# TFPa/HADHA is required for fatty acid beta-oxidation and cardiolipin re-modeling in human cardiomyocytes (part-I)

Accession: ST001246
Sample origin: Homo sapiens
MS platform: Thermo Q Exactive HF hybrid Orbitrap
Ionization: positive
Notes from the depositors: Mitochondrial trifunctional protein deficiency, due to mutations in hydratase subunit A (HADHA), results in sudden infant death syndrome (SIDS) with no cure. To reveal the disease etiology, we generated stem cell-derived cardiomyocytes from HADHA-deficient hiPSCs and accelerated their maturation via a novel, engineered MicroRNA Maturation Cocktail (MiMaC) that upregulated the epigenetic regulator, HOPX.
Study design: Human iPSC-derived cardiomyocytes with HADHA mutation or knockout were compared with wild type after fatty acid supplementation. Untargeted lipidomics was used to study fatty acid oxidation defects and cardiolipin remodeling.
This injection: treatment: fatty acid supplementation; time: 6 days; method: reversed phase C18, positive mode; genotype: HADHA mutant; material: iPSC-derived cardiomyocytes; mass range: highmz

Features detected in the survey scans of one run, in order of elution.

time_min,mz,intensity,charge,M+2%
10.91,1776.564,8.6e4,-,-
10.91,1691.548,4.5e4,-,-
10.91,1808.569,4.4e4,-,-
10.91,1718.568,3.1e4,1,-
10.92,1923.641,4.9e4,-,-
10.93,1924.646,3.4e4,-,-
10.93,1804.587,4.0e4,-,-
10.98,1300.193,5.8e4,1,49
10.99,1324.069,5.1e4,-,-
11.00,1325.073,4.4e4,-,-
11.02,1572.433,5.9e4,1,-
11.06,1768.550,5.1e4,-,-
11.07,1795.572,1.8e5,-,-
11.07,1820.586,1.5e5,1,-
11.07,1274.049,1.3e5,1,44
11.07,1846.600,1.1e5,1,-
11.07,1769.555,8.1e4,-,-
11.07,1872.623,7.5e4,1,-
11.07,1248.034,6.8e4,1,44
11.07,1899.641,6.3e4,-,-
11.07,1804.598,4.6e4,-,-
11.07,1776.576,3.8e4,1,-
11.07,1783.577,3.3e4,1,25
11.07,1751.552,3.1e4,-,-
11.09,1778.580,8.6e4,-,-
11.09,1776.600,5.5e4,-,-
11.09,1816.644,5.1e4,-,-
11.09,1808.591,5.0e4,1,69
11.09,1973.466,4.6e4,-,-
11.09,1734.511,4.6e4,1,-
11.09,1790.623,4.6e4,-,-
11.09,1891.486,3.8e4,-,-
11.09,1782.576,3.7e4,-,-
11.09,1860.464,3.3e4,-,-
11.09,1842.653,3.3e4,-,-
11.09,1862.473,5.6e4,1,46
11.10,1687.569,1.6e5,1,74
11.10,1786.541,1.2e5,-,-
11.10,1760.530,1.0e5,1,-
11.10,1914.506,7.8e4,1,59
11.10,1912.503,4.5e4,-,-
11.10,1945.442,4.2e4,1,98
11.10,1834.601,3.9e4,1,73
11.10,1829.529,1.9e5,-,-
11.10,1855.545,1.6e5,-,-
11.10,1831.526,1.1e5,1,-
11.10,1788.549,1.0e5,-,-
11.10,1802.494,8.2e4,-,-
11.10,1889.487,6.9e4,1,-
11.10,1839.573,6.5e4,-,-
11.10,1883.571,4.7e4,1,26
11.10,1972.462,4.7e4,-,-
11.10,1796.806,4.3e4,-,-
11.10,1772.854,4.0e4,-,-
11.10,1797.873,3.9e4,-,-
11.10,1744.830,3.8e4,1,-
11.10,1974.464,3.4e4,1,49
11.10,1865.577,3.2e4,1,-
11.11,1805.499,5.4e4,-,-
11.11,1861.470,5.1e4,-,-
11.11,1451.989,3.2e4,1,-
11.12,1769.636,2.5e5,-,-
11.12,1787.547,1.8e5,-,-
11.12,1830.526,1.6e5,-,-
11.12,1856.548,1.5e5,1,35
11.12,1828.522,1.3e5,-,-
11.12,1854.544,1.1e5,-,-
11.12,1803.504,1.1e5,-,-
11.12,1843.661,1.1e5,1,79
11.12,1812.555,1.1e5,1,72
11.12,1881.564,8.6e4,1,-
11.12,1762.532,8.5e4,1,17
11.12,1913.505,7.5e4,-,-
11.12,1789.545,6.0e4,1,-
11.12,1886.480,5.8e4,1,-
11.12,1838.569,5.3e4,-,-
11.12,1880.562,3.7e4,-,-
11.12,1806.508,3.6e4,-,-
11.12,1833.535,3.4e4,-,-
11.12,1938.513,3.2e4,1,-
11.13,1781.581,7.5e4,-,-
11.13,1840.576,5.3e4,1,-
11.13,1676.520,3.6e4,1,-
11.15,1674.511,4.5e4,1,-
11.15,1848.616,3.4e5,1,80
11.15,1726.545,2.1e5,1,63
11.15,1300.064,1.4e5,1,46
11.15,1752.561,1.4e5,1,75
11.15,1700.530,1.3e5,1,71
11.15,1779.584,1.1e5,1,-
11.15,1804.601,4.6e4,1,93
11.15,1797.811,3.5e4,-,-
11.16,1874.632,9.5e4,1,-
11.16,1877.647,3.6e4,-,-
11.16,1326.081,3.5e4,1,46
11.17,1614.437,1.0e5,-,-
11.17,1588.421,9.5e4,1,66
11.17,1562.405,5.4e4,1,62
11.18,1615.441,1.3e5,1,27
11.20,1406.270,2.0e5,1,55
